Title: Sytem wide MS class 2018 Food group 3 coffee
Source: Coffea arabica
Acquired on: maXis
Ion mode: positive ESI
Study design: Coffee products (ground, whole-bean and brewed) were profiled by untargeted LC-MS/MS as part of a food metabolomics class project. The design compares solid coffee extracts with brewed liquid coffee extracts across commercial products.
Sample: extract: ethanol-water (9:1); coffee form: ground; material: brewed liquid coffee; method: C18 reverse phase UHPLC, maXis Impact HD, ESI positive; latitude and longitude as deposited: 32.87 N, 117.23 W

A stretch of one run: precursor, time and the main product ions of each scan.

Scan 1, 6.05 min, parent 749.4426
- high [>50%]: 749.4427
- low [<15%]: 413.2469, 425.2397, 523.2758, 524.2840, 590.3464, 592.3385, 618.3425, 636.3598, 637.3617, 638.3694, 705.4171, 721.3730, 731.4351

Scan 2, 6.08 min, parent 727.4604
- high [>50%]: 313.1754, 394.2343, 412.2447, 483.2816
- mid [15-50%]: 295.1654, 395.2384, 413.2488, 484.2850
- low [<15%]: 72.0826, 157.1329, 185.1291, 245.1859, 314.1794, 384.2493

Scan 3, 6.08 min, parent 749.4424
- high [>50%]: 749.4418
- low [<15%]: 235.1451, 523.2682, 590.3591, 592.3432, 593.3396, 618.3482, 636.3556, 637.3593, 705.4118

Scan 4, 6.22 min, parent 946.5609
- high [>50%]: 946.5673
- low [<15%]: 393.2501, 534.3200

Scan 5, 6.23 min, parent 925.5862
- high [>50%]: 309.1808, 491.2875, 590.3542, 679.4026
- mid [15-50%]: 281.1838, 408.2496, 492.2960, 509.2976, 591.3601, 608.3656, 680.4074, 792.4900
- low [<15%]: 310.1860, 510.2986

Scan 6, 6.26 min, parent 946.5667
- high [>50%]: 946.5688
- low [<15%]: 352.2250, 393.2572, 437.1913, 832.4802

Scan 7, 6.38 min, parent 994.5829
- high [>50%]: 483.2817, 596.3652
- mid [15-50%]: 394.2327, 412.2466, 413.2480, 484.2870, 512.3089, 513.3074, 583.3448, 597.3675, 709.4500
- low [<15%]: 313.1789, 399.2252, 598.3665

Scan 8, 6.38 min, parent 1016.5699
- high [>50%]: 1016.5660
- low [<15%]: 406.2333, 588.3507, 776.4542

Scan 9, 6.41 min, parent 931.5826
- high [>50%]: 931.5833
- low [<15%]: 929.4836

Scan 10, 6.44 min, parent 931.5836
- high [>50%]: 931.5856
- low [<15%]: 818.4949

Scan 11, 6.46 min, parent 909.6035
- high [>50%]: 182.1172, 295.2019, 394.2705, 477.3075, 495.3188, 576.3749, 665.4220
- mid [15-50%]: 296.2049, 478.3123, 577.3804, 594.3885, 595.3906, 666.4246, 778.5054

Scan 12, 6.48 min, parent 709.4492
- high [>50%]: 295.1648, 394.2338
- mid [15-50%]: 395.2372, 465.2696, 466.2748
- low [<15%]: 72.0821, 157.1350, 171.1132, 183.1126, 245.1844, 254.1508, 296.1680, 366.2394, 578.3525

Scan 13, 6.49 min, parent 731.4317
- high [>50%]: 731.4310
- mid [15-50%]: 618.3476
- low [<15%]: 437.2754, 505.2628, 520.3052, 572.3416, 573.3463, 600.3284, 619.3624

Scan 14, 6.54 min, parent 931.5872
- high [>50%]: 931.5870
- low [<15%]: 86.0967, 325.2130, 326.2170, 377.1814, 438.2979, 818.5012, 819.5080, 887.5522

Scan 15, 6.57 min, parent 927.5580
- high [>50%]: 377.1822, 438.2978
- mid [15-50%]: 325.2103, 378.1848, 551.3776
- low [<15%]: 155.0820, 223.1110, 280.1305, 302.1489, 326.2128, 379.1788, 439.2950, 490.2678, 552.3811

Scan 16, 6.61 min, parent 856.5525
- high [>50%]: 311.2334, 424.3171
- mid [15-50%]: 312.2336, 320.1621, 425.3203, 537.4001
- low [<15%]: 86.0986, 155.0806, 198.1472, 227.1747, 321.1624, 396.3242, 433.2433, 538.4088

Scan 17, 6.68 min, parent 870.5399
- high [>50%]: 320.1594, 325.2131, 438.2937
- mid [15-50%]: 86.0973, 321.1650, 439.2976, 551.3770
- low [<15%]: 155.0833, 297.2173, 319.1840, 326.2118, 433.2455, 434.2444, 552.3818

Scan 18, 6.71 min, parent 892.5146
- high [>50%]: 892.5160
- low [<15%]: 745.4462, 746.4424

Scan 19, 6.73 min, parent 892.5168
- high [>50%]: 892.5149
- low [<15%]: 320.1618, 325.2101, 342.1612, 745.4506, 746.4623

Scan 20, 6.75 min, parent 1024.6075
- high [>50%]: 1024.6086

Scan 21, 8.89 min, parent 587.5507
- high [>50%]: 587.5499
- low [<15%]: 558.0245

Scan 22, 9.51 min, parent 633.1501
- high [>50%]: 633.1503

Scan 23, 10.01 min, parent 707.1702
- high [>50%]: 707.1673
- low [<15%]: 446.7092

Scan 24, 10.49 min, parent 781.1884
- high [>50%]: 781.1888
- low [<15%]: 215.9981

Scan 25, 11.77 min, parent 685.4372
- high [>50%]: 685.4363
- low [<15%]: 295.8912

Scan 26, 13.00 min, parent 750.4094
- high [>50%]: 709.3810, 710.3853, 711.3834
- low [<15%]: 195.9716, 237.9813, 295.8945, 317.8820, 541.9308, 693.3591, 709.2714, 712.3828, 713.3884, 747.5652

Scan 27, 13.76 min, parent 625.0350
- high [>50%]: 622.0291
- mid [15-50%]: 623.0315
- low [<15%]: 393.9712, 455.9881, 475.9933, 477.9906, 540.0062, 558.0163

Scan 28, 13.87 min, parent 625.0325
- high [>50%]: 622.0290
- mid [15-50%]: 623.0312
- low [<15%]: 393.9711, 455.9874, 475.9930, 477.9893, 540.0056, 558.0167

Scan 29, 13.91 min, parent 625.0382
- high [>50%]: 622.0290
- mid [15-50%]: 623.0313
- low [<15%]: 393.9695, 455.9878, 475.9929, 477.9891, 540.0063, 558.0161

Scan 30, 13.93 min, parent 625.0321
- high [>50%]: 622.0291
- mid [15-50%]: 623.0320
- low [<15%]: 393.9709, 455.9879, 475.9939, 477.9883, 540.0056, 558.0153
